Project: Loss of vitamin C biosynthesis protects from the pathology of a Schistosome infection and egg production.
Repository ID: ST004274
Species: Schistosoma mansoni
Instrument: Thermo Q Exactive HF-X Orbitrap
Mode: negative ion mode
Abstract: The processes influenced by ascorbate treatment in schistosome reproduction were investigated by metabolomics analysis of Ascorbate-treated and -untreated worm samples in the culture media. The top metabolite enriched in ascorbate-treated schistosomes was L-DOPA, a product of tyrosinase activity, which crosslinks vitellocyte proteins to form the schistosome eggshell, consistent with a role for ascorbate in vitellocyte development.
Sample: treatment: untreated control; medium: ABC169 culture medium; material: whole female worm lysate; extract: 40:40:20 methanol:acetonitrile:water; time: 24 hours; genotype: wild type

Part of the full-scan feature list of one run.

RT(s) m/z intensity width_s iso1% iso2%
272 314.115 2.0e5 10 - -
272 119.059 1.3e5 53 - -
272 261.088 1.3e5 10 - -
273 122.025 1.1e6 49 - -
273 279.039 6.4e5 19 - -
273 331.079 3.6e5 16 - -
273 213.125 3.3e5 11 - -
273 408.141 2.3e5 11 - -
273 190.994 2.0e5 22 - -
273 306.058 1.7e5 19 - -
273 255.225 1.6e5 10 - -
273 431.178 1.0e5 10 - -
275 314.172 1.3e5 15 - -
275 126.056 1.0e5 11 - -
276 169.012 1.1e6 16 - -
276 106.041 5.2e5 8 - -
276 298.097 1.3e5 19 - -
276 105.019 1.2e5 16 - -
276 144.967 1.1e5 21 - -
277 212.981 3.0e5 13 - -
277 204.066 1.8e5 7 - -
277 127.001 1.7e5 25 - -
277 234.963 1.5e5 11 - -
277 245.078 1.2e5 22 - -
278 115.040 2.0e6 204 6 -
278 197.007 9.6e5 13 - -
278 86.025 2.7e5 33 - -
279 204.088 2.3e5 17 - -
279 341.183 1.1e5 11 - -
280 186.041 1.8e5 15 - -
280 119.011 1.6e5 21 - -
280 218.989 1.3e5 19 - -
280 152.002 1.2e5 13 - -
280 316.966 1.0e5 14 - -
281 172.958 2.7e6 5 - -
281 135.031 1.8e6 15 - -
281 154.947 9.9e5 6 - -
281 328.151 3.5e5 10 - -
281 184.986 2.1e5 14 - -
281 225.389 1.6e5 26 - -
281 196.065 1.4e5 40 - -
281 251.104 1.4e5 16 - -
281 155.083 1.3e5 18 - -
281 199.098 1.1e5 48 - -
281 446.196 1.1e5 15 - -
281 92.025 1.0e5 13 - -
282 173.093 8.4e5 14 8 -
282 162.982 3.3e5 42 - -
282 115.004 3.2e5 13 - -
282 143.108 2.6e5 40 - -
282 221.093 2.6e5 10 - -
282 219.081 1.9e5 9 - -
282 183.103 1.0e5 16 - -
284 92.975 2.0e5 16 - -
285 206.968 1.2e5 24 - -
286 284.162 2.1e5 15 - -
286 136.863 1.2e5 15 - -
287 225.088 5.3e5 18 15 7
287 267.146 3.4e5 10 - -
287 157.994 1.5e5 33 - -
287 180.078 1.0e5 26 - -
288 135.045 2.1e6 31 - -
288 109.041 2.4e5 14 - -
288 227.165 1.0e5 48 - -
289 258.146 9.9e5 11 12 -
289 169.098 6.7e5 38 - -
289 118.051 1.2e5 55 - -
289 274.070 1.1e5 14 - -
290 71.014 7.7e5 16 - -
290 195.033 7.3e5 11 - -
290 115.004 3.1e5 18 - -
290 259.073 2.7e5 25 - -
290 174.992 1.3e5 36 - -
292 101.024 1.4e6 35 - -
292 133.051 1.2e6 17 - -
292 132.012 6.7e5 14 - -
292 232.975 3.9e5 15 - -
292 224.068 3.6e5 17 - -
292 190.037 1.6e5 19 - -
293 260.060 2.2e5 15 - -
293 283.176 1.3e5 38 - -
294 89.024 2.3e6 13 - -
294 164.067 3.2e5 7 - -
294 275.048 1.2e5 27 - -
294 143.119 1.2e5 11 - -
294 172.106 1.1e5 44 - -
295 160.061 1.1e6 14 6 -
295 106.041 4.9e5 11 - -
295 142.020 4.8e5 106 - -
295 262.049 3.3e5 19 - -
295 83.025 3.0e5 11 - -
295 351.133 2.8e5 16 25 -
295 174.041 2.0e5 5 - -
295 141.048 1.5e5 24 - -
295 123.056 1.4e5 33 - -
295 223.020 1.4e5 21 - -
295 238.090 1.1e5 8 - -
295 154.015 1.0e5 16 - -
296 168.989 2.5e6 30 - -
296 249.049 6.7e5 14 12 -
296 164.110 5.6e5 11 - -
296 174.056 1.5e5 23 - -
296 306.077 1.2e5 18 - -
296 322.061 1.1e5 17 - -
296 147.030 1.1e5 24 - -
296 164.035 1.1e5 8 - -
297 164.032 7.7e5 19 - -
298 164.076 5.1e5 16 - -
298 204.064 1.5e5 18 - -
298 265.023 1.4e5 10 - -
300 89.024 2.6e6 5 - -
300 135.045 2.0e6 20 - -
301 147.045 1.8e6 9 10 -
301 120.038 6.0e5 79 - -
301 317.148 2.3e5 11 - -
301 191.056 1.7e5 18 - -
301 176.088 1.3e5 10 - -
302 253.093 2.5e5 30 - -
302 229.083 2.1e5 15 - -
302 338.043 1.9e5 14 - -
302 119.050 1.6e5 16 - -
302 306.083 1.5e5 7 - -
302 126.031 1.2e5 46 - -
302 273.076 1.1e5 9 - -
303 246.075 8.7e5 17 - -
303 281.151 7.5e5 15 26 -
303 244.130 4.9e5 16 - -
303 308.116 1.3e5 41 - -
303 119.032 1.2e5 46 - -
303 72.009 1.2e5 23 - -
304 101.024 1.6e6 23 - -
304 164.034 6.7e5 9 11 -
304 164.068 4.5e5 10 - -
304 162.940 4.4e5 10 - -
304 165.069 2.3e5 17 - -
304 140.986 1.4e5 12 - -
304 176.088 1.3e5 6 - -
304 164.084 1.3e5 20 - -
304 141.013 1.0e5 51 - -
305 143.991 2.7e5 18 - -
305 119.059 2.1e5 31 - -
305 141.048 1.4e5 20 - -
308 281.099 1.5e6 10 11 -
308 147.030 1.5e5 12 - -
308 283.352 1.4e5 32 - -
309 201.026 1.4e6 35 15 -
309 255.237 5.8e5 33 - -
309 322.069 4.8e5 17 - -
309 479.197 1.5e5 11 - -
310 101.061 1.6e6 5 - -
310 259.120 5.9e5 11 13 -
310 179.067 5.4e5 16 - -
310 240.970 5.0e5 43 - -
310 319.095 2.6e5 9 - -
310 259.073 2.4e5 11 - -
310 215.065 2.2e5 11 - -
310 255.156 2.2e5 16 - -
310 164.077 1.8e5 22 - -
310 141.020 1.1e5 10 - -
310 162.077 1.1e5 9 - -
310 102.028 1.0e5 25 - -
310 154.014 9.9e4 8 - -
311 217.003 1.6e6 36 - -
311 203.104 1.1e6 9 - -
311 253.131 1.1e6 8 - -
311 166.018 6.1e5 9 - -
311 270.146 4.5e5 10 - -
311 228.064 3.7e5 16 - -
311 235.072 3.6e5 8 - -
311 146.082 3.4e5 6 - -
311 147.066 2.7e5 5 - -
311 130.094 2.4e5 10 - -
311 173.046 1.6e5 11 - -
311 180.067 1.5e5 5 - -
311 170.080 1.1e5 10 - -
311 235.076 1.0e5 11 - -
312 156.991 2.7e6 14 - -
312 130.060 1.7e6 10 10 -
312 212.090 1.4e6 12 10 -
312 130.051 6.7e5 8 - -
312 224.166 5.5e5 9 - -
312 85.004 3.1e5 23 - -
312 203.023 2.2e5 27 - -
312 272.099 2.2e5 16 - -
312 194.046 1.9e5 11 - -
312 221.067 1.7e5 57 - -
312 255.310 1.6e5 12 - -
312 100.004 1.2e5 17 - -
312 199.098 1.1e5 6 - -
312 335.069 1.0e5 10 - -
313 176.049 2.1e5 14 - -
313 158.082 1.7e5 18 - -
313 283.255 1.6e5 15 - -
313 190.051 1.6e5 9 - -
313 159.103 1.5e5 14 - -
313 143.021 1.4e5 16 - -
313 275.047 1.0e5 7 - -
314 247.166 1.7e6 12 11 -
314 102.056 1.0e6 31 - -
314 354.170 4.8e5 20 - -
